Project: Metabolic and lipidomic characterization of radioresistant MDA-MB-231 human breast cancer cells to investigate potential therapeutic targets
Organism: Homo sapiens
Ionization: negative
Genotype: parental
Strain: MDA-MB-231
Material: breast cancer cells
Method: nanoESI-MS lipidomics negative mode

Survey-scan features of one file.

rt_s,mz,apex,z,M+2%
29,511.4,3.2e3,-,-
29,810.6,3.2e3,-,-
29,557.4,3.2e3,-,-
29,833.1,2.7e3,-,-
29,634.1,2.4e3,-,-
29,776.9,2.2e3,-,-
29,716.6,2.2e3,-,-
29,759.4,4.4e3,-,-
29,590.2,4.1e3,-,-
29,613.3,3.9e3,-,-
29,577.4,3.6e3,-,-
29,783.8,3.6e3,-,-
29,551.1,3.3e3,-,-
29,888.6,3.2e3,-,-
29,773.6,2.4e3,-,-
29,1088.4,2.2e3,-,-
30,578.2,5.6e3,-,-
30,784.0,4.1e3,-,-
30,861.7,4.0e3,1,-
30,617.3,2.7e3,-,-
30,507.1,2.7e3,-,-
30,1012.5,2.3e3,-,-
30,1060.5,2.3e3,1,-
30,721.5,2.2e3,-,-
30,611.3,5.9e3,-,-
30,567.1,5.2e3,-,-
30,607.9,4.6e3,-,-
30,758.1,4.5e3,-,-
30,640.1,3.3e3,1,-
30,883.6,3.1e3,-,-
30,632.6,3.0e3,-,-
30,567.6,3.0e3,-,-
30,889.8,2.7e3,-,-
30,804.6,2.4e3,-,-
30,1065.3,2.4e3,-,-
30,620.4,2.2e3,-,-
30,821.6,2.2e3,-,-
30,761.5,5.2e3,-,-
30,749.5,2.4e3,-,-
30,640.9,2.3e3,-,-
30,612.6,4.3e3,-,-
30,581.9,3.3e3,-,-
30,596.6,3.3e3,-,-
30,533.2,3.1e3,-,-
30,837.5,2.5e3,-,-
30,508.0,2.1e3,-,-
30,508.6,4.0e3,-,-
30,613.0,3.9e3,-,-
30,593.3,3.1e3,-,-
30,818.1,2.9e3,-,-
30,549.8,2.8e3,-,-
30,1068.4,2.8e3,-,-
30,600.0,2.7e3,-,-
30,620.9,2.4e3,-,-
30,1061.7,2.3e3,1,-
30,716.6,2.3e3,-,-
30,622.2,2.3e3,-,-
30,610.8,5.4e3,-,-
30,831.6,3.4e3,-,-
30,591.4,2.7e3,-,-
30,819.4,2.5e3,-,-
30,606.6,4.7e3,-,-
30,569.2,3.4e3,-,-
30,805.5,3.3e3,-,-
30,1062.2,2.9e3,-,-
30,621.1,2.3e3,-,-
30,579.6,2.1e3,-,-
30,1061.2,2.1e3,-,-
31,748.6,4.8e3,-,-
31,805.8,3.7e3,-,-
31,1040.3,3.2e3,-,-
31,1068.2,2.3e3,1,-
31,596.2,5.6e3,-,-
31,618.1,3.1e3,-,-
31,804.5,2.7e3,-,-
31,616.8,2.4e3,-,-
31,861.5,3.9e3,-,-
31,576.0,3.8e3,-,-
31,1038.7,2.5e3,-,-
31,777.7,2.5e3,-,-
31,553.2,2.5e3,-,-
31,838.5,2.3e3,-,-
31,820.5,2.2e3,-,-
31,844.4,2.2e3,-,-
31,634.2,2.1e3,-,-
31,807.9,6.0e3,-,-
31,611.5,4.1e3,-,-
31,534.3,4.0e3,-,-
31,1067.7,3.1e3,-,-
31,623.1,2.3e3,-,-
31,567.3,4.4e3,-,-
31,806.6,3.6e3,-,-
31,580.2,3.4e3,-,-
31,600.0,3.1e3,1,-
31,812.4,3.0e3,-,-
31,792.5,2.4e3,1,-
31,766.6,2.4e3,-,-
31,818.4,4.5e3,1,-
31,836.5,3.8e3,-,-
31,718.6,3.7e3,1,-
31,612.9,3.7e3,-,-
31,719.6,3.5e3,-,-
31,1064.7,2.7e3,-,-
31,792.7,2.7e3,1,-
31,624.1,2.3e3,-,-
31,886.6,5.4e3,-,-
31,807.4,5.2e3,-,-
31,557.0,4.8e3,-,-
31,612.0,4.5e3,-,-
31,550.1,4.2e3,-,-
31,809.1,3.9e3,-,-
31,589.8,3.1e3,-,-
31,618.0,3.1e3,-,-
31,722.4,3.0e3,1,-
31,883.5,2.6e3,-,-
31,523.2,2.3e3,-,-
31,778.4,2.2e3,-,-
32,747.5,5.5e3,-,-
32,593.5,3.5e3,-,-
32,636.0,2.1e3,-,-
32,1088.1,2.1e3,-,-
32,509.0,6.1e3,-,-
32,587.9,5.2e3,-,-
32,581.1,2.9e3,-,-
32,746.5,2.5e3,-,-
32,631.2,2.5e3,-,-
32,642.0,2.5e3,-,-
32,630.3,2.3e3,-,-
32,619.1,2.3e3,-,-
32,538.6,4.1e3,-,-
32,551.2,3.5e3,-,-
32,616.8,2.9e3,-,-
32,615.6,3.7e3,-,-
32,630.9,3.6e3,-,-
32,750.6,2.4e3,1,-
32,844.5,2.4e3,-,-
32,634.9,2.3e3,-,-
32,810.0,3.8e3,-,-
32,592.2,4.3e3,-,-
32,818.6,3.5e3,-,-
32,758.8,2.8e3,-,-
32,578.9,2.7e3,-,-
32,1062.5,2.4e3,1,-
32,886.6,5.3e3,-,-
32,598.1,3.1e3,-,-
32,833.5,2.8e3,-,-
32,615.3,2.5e3,-,-
32,578.5,3.5e3,1,-
32,533.1,3.1e3,-,-
32,722.6,2.8e3,1,-
32,1038.7,2.6e3,-,-
32,606.0,2.5e3,-,-
32,649.1,2.1e3,-,-
33,596.2,5.1e3,1,-
33,616.4,4.4e3,-,-
33,1041.1,2.8e3,1,-
33,1037.3,2.7e3,-,-
33,632.0,2.5e3,-,-
33,552.7,2.1e3,-,-
33,550.3,3.8e3,-,-
33,834.5,3.4e3,-,-
33,719.7,2.9e3,1,-
33,580.7,2.8e3,-,-
33,608.3,5.8e3,-,-
33,578.2,5.1e3,-,-
33,511.3,4.9e3,-,-
33,774.6,3.0e3,-,-
33,512.2,2.7e3,-,-
33,582.2,5.0e3,-,-
33,591.1,3.7e3,-,-
33,640.2,2.7e3,-,-
33,883.6,2.7e3,-,-
33,758.4,4.4e3,-,-
33,590.8,2.8e3,-,-
33,607.4,2.8e3,-,-
33,626.2,2.6e3,-,-
33,819.8,2.4e3,-,-
33,1037.1,2.3e3,-,-
33,748.6,5.9e3,1,-
33,558.2,4.9e3,-,-
33,612.0,4.4e3,-,-
33,889.5,3.4e3,-,-
33,790.6,4.6e3,-,-
33,577.3,3.2e3,-,-
33,556.4,3.1e3,-,-
33,812.5,2.6e3,1,-
33,1039.4,2.2e3,-,-
33,576.0,3.7e3,-,-
33,595.8,3.2e3,-,-
33,831.6,3.1e3,-,-
34,835.6,6.0e3,-,-
34,569.3,2.5e3,-,-
34,534.0,3.8e3,-,-
34,614.0,3.3e3,-,-
34,864.6,3.1e3,-,-
34,1014.4,2.9e3,-,-
34,1066.6,2.4e3,-,-
34,619.0,2.3e3,-,-
34,718.6,4.0e3,-,-
34,806.8,3.9e3,-,-
34,550.9,3.0e3,-,-
34,1040.5,2.7e3,-,-
34,634.7,2.3e3,-,-
34,744.6,2.2e3,-,-
34,539.1,6.2e3,1,-
34,606.3,3.0e3,-,-
34,811.5,2.1e3,-,-
34,538.1,5.5e3,-,-
34,593.6,4.9e3,-,-
34,805.7,3.7e3,-,-
34,835.2,3.4e3,-,-
34,1065.4,3.2e3,-,-
34,632.0,3.2e3,-,-
34,615.0,3.1e3,-,-
34,775.7,3.0e3,-,-
34,773.5,2.8e3,-,-
34,1040.7,2.8e3,-,-
34,750.6,2.7e3,-,-
34,746.6,2.4e3,-,-
34,648.5,2.2e3,-,-
34,1014.9,2.1e3,-,-
34,789.6,5.5e3,1,-
34,616.1,5.3e3,-,-
34,592.2,4.4e3,-,-
34,552.2,3.0e3,1,-
34,633.0,2.7e3,-,-
34,716.5,2.3e3,-,-
34,620.1,2.3e3,-,-
34,816.3,2.2e3,-,-
34,595.0,4.3e3,-,-
34,776.8,3.2e3,-,-
34,613.7,2.5e3,-,-
34,1038.5,2.5e3,-,-
34,749.8,2.4e3,-,-
35,535.8,5.9e3,-,-
35,808.0,5.6e3,-,-
35,761.0,5.3e3,1,-
35,556.9,4.2e3,-,-
35,609.9,5.2e3,-,-
35,861.7,4.1e3,-,-
35,759.0,3.8e3,-,-
35,631.2,2.7e3,-,-
35,1014.6,2.3e3,-,-
35,805.4,3.4e3,-,-
35,507.1,2.5e3,-,-
35,745.6,2.3e3,-,-
35,839.4,2.1e3,-,-
35,776.6,3.3e3,-,-
35,593.7,5.6e3,-,-
35,590.0,3.4e3,-,-
35,595.7,2.9e3,-,-
35,1065.9,2.8e3,-,-
35,792.5,2.8e3,-,-
35,1012.6,2.6e3,-,-
35,590.6,2.5e3,-,-
35,621.1,2.1e3,-,-
35,835.6,5.0e3,-,-
35,807.1,3.8e3,-,-
35,601.1,2.7e3,-,-
35,862.5,2.6e3,-,-
35,549.4,2.5e3,-,-
35,626.3,2.1e3,-,-
35,716.6,2.1e3,-,-
35,578.0,5.0e3,1,-
35,784.0,3.8e3,-,-
35,590.3,3.8e3,-,-
35,833.7,3.6e3,-,-
35,1012.5,2.8e3,1,-
35,622.0,2.5e3,-,-
35,634.1,2.4e3,-,-
35,844.5,2.4e3,-,-
35,568.2,6.0e3,-,-
35,534.1,4.3e3,-,-
35,580.2,3.8e3,-,-
35,762.7,3.0e3,-,-
35,568.7,2.8e3,-,-
35,749.5,2.8e3,-,-
35,831.2,2.2e3,-,-
36,561.6,5.3e3,-,-
36,559.8,4.0e3,-,-
36,580.2,3.8e3,-,-
36,618.1,3.2e3,-,-
36,783.5,2.8e3,-,-
36,577.2,2.5e3,-,-
36,611.3,5.6e3,-,-
36,747.7,5.4e3,-,-
36,718.7,4.2e3,-,-
36,613.3,3.8e3,-,-
36,832.2,3.1e3,-,-
36,837.9,2.2e3,-,-
36,589.1,4.3e3,-,-
36,889.6,4.0e3,1,-
36,809.0,3.7e3,-,-
36,806.5,3.2e3,-,-
36,792.4,2.4e3,-,-
36,1037.5,2.3e3,-,-
36,642.2,2.3e3,-,-
36,1014.6,3.3e3,1,-
36,791.4,2.6e3,-,-
36,569.3,2.5e3,-,-
36,812.4,2.5e3,-,-
36,595.2,5.3e3,-,-
36,757.9,4.4e3,-,-
36,613.0,4.1e3,-,-
36,592.2,4.0e3,-,-
36,597.2,3.0e3,-,-
36,773.7,2.5e3,-,-
36,862.0,2.4e3,-,-
36,596.1,4.7e3,-,-
36,560.3,4.6e3,-,-
36,592.7,2.3e3,-,-
36,534.5,5.4e3,-,-
36,886.6,5.3e3,-,-
36,808.3,4.5e3,-,-
36,533.2,3.5e3,-,-
36,774.5,3.0e3,-,-
36,507.0,2.9e3,-,-
36,632.9,2.7e3,-,-
36,838.5,2.4e3,-,-
37,861.6,4.6e3,-,-
37,566.8,3.1e3,-,-
37,804.5,2.6e3,-,-
37,643.0,2.1e3,-,-
37,587.9,5.1e3,-,-
37,789.2,4.6e3,1,-
37,1085.7,3.2e3,1,-
37,606.4,3.6e3,-,-
37,719.6,3.2e3,-,-
37,883.6,2.8e3,-,-
37,744.7,2.1e3,-,-
37,582.9,6.1e3,-,-
37,511.1,5.5e3,1,-
37,550.0,3.5e3,-,-
37,551.4,2.9e3,-,-
37,558.4,3.8e3,-,-
37,589.3,3.3e3,-,-
37,508.3,2.3e3,-,-
37,1112.5,2.1e3,-,-
37,888.6,3.8e3,1,-
37,864.6,3.5e3,-,-
37,784.8,2.7e3,-,-
37,1065.4,2.2e3,-,-
37,510.2,4.2e3,-,-
37,567.2,4.0e3,-,-
37,590.2,4.0e3,-,-
37,649.0,2.7e3,-,-
37,1038.4,2.4e3,-,-
37,759.3,4.5e3,-,-
37,810.4,3.2e3,-,-
37,552.2,3.1e3,-,-
38,607.2,4.6e3,-,-
38,718.5,4.3e3,-,-
38,836.7,4.0e3,-,-
38,776.6,3.0e3,1,-
38,533.4,2.8e3,-,-
38,630.8,2.7e3,-,-
38,844.7,2.3e3,-,-
38,634.1,2.3e3,-,-
38,1087.0,2.3e3,-,-
38,814.4,2.1e3,-,-
38,578.2,4.6e3,-,-
38,1040.5,3.4e3,-,-
38,589.9,3.3e3,-,-
38,775.8,2.8e3,-,-
38,600.0,2.5e3,-,-
38,587.9,5.4e3,-,-
38,617.1,3.1e3,-,-
38,550.9,2.7e3,-,-
38,509.7,2.6e3,-,-
38,597.8,2.2e3,-,-
38,619.2,2.2e3,-,-
38,863.8,5.6e3,-,-
38,761.5,5.6e3,-,-
38,818.4,4.8e3,-,-
38,568.4,4.4e3,1,-
38,1040.6,3.3e3,-,-
38,617.2,3.1e3,-,-
38,746.5,2.8e3,-,-
38,890.6,2.5e3,1,-
38,721.5,2.3e3,-,-
38,1088.6,2.3e3,-,-
38,582.3,5.7e3,-,-
38,560.0,5.0e3,-,-
38,775.6,4.1e3,-,-
38,1067.4,3.7e3,-,-
38,591.1,3.6e3,-,-
38,591.7,3.4e3,-,-
38,540.1,3.3e3,-,-
38,632.8,3.0e3,-,-
38,732.4,2.9e3,1,-
38,1066.5,2.9e3,-,-
38,1066.4,2.8e3,-,-
38,569.1,2.7e3,-,-
38,1037.5,2.4e3,-,-
38,1042.4,2.2e3,-,-
38,624.1,2.2e3,-,-
38,764.5,2.2e3,-,-
38,751.6,2.1e3,-,-
38,785.1,4.8e3,-,-
38,594.9,4.8e3,-,-
